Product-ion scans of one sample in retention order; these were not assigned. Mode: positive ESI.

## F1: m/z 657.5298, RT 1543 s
strong (>30%): 311.2578 325.2705 561.4865
medium (5-30%): 237.2177 251.2337 312.2557 326.2768 329.2741 385.2888 562.4957

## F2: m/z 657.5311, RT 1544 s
strong (>30%): 311.2602 325.2733 329.2680 561.4800 562.4953
medium (5-30%): 237.2177 312.2655 326.2816 371.2736 385.2903

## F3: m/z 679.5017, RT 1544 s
strong (>30%): 679.5084
weak (<5%): 322.1932 677.4963

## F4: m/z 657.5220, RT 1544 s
strong (>30%): 311.2564 325.2714 561.4938
medium (5-30%): 237.2173 312.2635 326.2726 329.2708 343.2860 385.2978 562.4949

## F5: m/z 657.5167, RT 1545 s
strong (>30%): 311.2578 325.2706 326.2741 329.2676 561.4922
medium (5-30%): 237.2229 312.2624 371.2850 385.2920 562.5336

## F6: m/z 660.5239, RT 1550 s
strong (>30%): 237.2206 255.2320 329.2673
medium (5-30%): 219.2095 238.2227 256.2454 311.2605 311.3144 312.2543 330.2749

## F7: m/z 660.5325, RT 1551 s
strong (>30%): 237.2208 255.2331 329.2662
medium (5-30%): 163.1458 185.1617 219.2059 238.2240 256.2295 311.2546 330.2748

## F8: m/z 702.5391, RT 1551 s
strong (>30%): 353.2698 354.2659
medium (5-30%): 117.0546 179.0658 237.2206 311.2578 353.4292 413.2931 415.2755 547.4658

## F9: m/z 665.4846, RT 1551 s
strong (>30%): 665.4930
weak (<5%): 337.2369 353.2668 605.4628 657.2934

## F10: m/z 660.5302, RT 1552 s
strong (>30%): 237.2205 255.2339 329.2689 330.2704
medium (5-30%): 135.1145 219.2083 238.2252 256.2354 311.2567 312.2595

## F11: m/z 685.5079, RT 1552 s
strong (>30%): 353.2657
medium (5-30%): 117.0545 121.1033 354.2659 354.3369 355.2697 371.2754 413.2787 414.3065

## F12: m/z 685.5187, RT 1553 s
strong (>30%): 117.0556 353.2666
medium (5-30%): 237.2402 311.2533 354.2792 371.3031 413.3061 414.2954 547.4734
weak (<5%): 185.1488

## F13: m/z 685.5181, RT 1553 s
strong (>30%): 353.2674
medium (5-30%): 117.0530 354.2729 413.2935
weak (<5%): 139.1482 237.2228 414.3022 548.4825

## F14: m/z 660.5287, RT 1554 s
strong (>30%): 237.2196 255.2314 329.2666
medium (5-30%): 219.2111 238.2253 256.2291 311.2566 312.2567 330.2699
weak (<5%): 328.9595

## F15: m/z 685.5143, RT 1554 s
strong (>30%): 353.2673
medium (5-30%): 117.0543 311.2616 354.2645 355.3013 413.2941
weak (<5%): 237.2246 414.3045 547.4561

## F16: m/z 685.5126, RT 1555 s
strong (>30%): 117.0551 353.2646 354.2719
medium (5-30%): 145.0449 237.2226 255.2335 311.2677 353.3756 355.2664 413.2855

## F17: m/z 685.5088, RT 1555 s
strong (>30%): 353.2668 354.2724
medium (5-30%): 117.0554 237.2246 311.2676 355.2578 371.3219 413.2893
weak (<5%): 547.4917

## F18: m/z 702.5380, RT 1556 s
strong (>30%): 311.2585 353.2679
medium (5-30%): 117.0541 237.2195 312.2610 354.2695 371.2863 413.2809 547.4686 548.4846

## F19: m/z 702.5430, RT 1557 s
strong (>30%): 311.2566 353.2686 547.4702
medium (5-30%): 117.0554 237.2215 312.2636 354.2721 371.2814 413.2940 548.4657

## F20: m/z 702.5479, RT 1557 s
strong (>30%): 311.2575 353.2669 547.4679
medium (5-30%): 117.0537 237.2210 312.2589 354.2692 371.2758 413.2844 548.4710

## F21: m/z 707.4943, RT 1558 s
strong (>30%): 415.2837 629.4777 647.5118 676.8629 699.5183 705.4581

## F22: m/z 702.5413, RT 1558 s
strong (>30%): 311.2566 353.2693 547.4720
medium (5-30%): 117.0541 312.2607 354.2727 371.2798 413.2943 548.4763 607.5041

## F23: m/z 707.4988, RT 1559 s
strong (>30%): 707.5024
weak (<5%): 337.2895 415.3358 647.4724 705.4934

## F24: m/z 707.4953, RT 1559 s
strong (>30%): 707.5036
weak (<5%): 312.2565 415.2990 550.4597 647.4792

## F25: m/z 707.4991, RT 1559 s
strong (>30%): 707.5012
weak (<5%): 180.1054 311.2402 415.2840 647.4755 705.4658

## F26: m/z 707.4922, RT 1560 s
strong (>30%): 59.0599 648.4800

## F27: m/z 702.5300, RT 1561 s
strong (>30%): 311.2560 547.4713
medium (5-30%): 237.2189 312.2639 371.2810 548.4657
weak (<5%): 329.2642 372.2741 549.4905 607.5013

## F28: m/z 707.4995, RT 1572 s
strong (>30%): 707.4998
weak (<5%): 393.3059 648.6157

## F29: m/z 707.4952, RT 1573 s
strong (>30%): 707.5037
weak (<5%): 337.2386 647.4898

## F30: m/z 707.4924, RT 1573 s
strong (>30%): 707.5004
weak (<5%): 707.8091

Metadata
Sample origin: Glycocystis beckeri
MS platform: micrOTOF-Q II
Material: leaf extract
Phylogenetic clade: ag
Setting: southwestern temperate
Study: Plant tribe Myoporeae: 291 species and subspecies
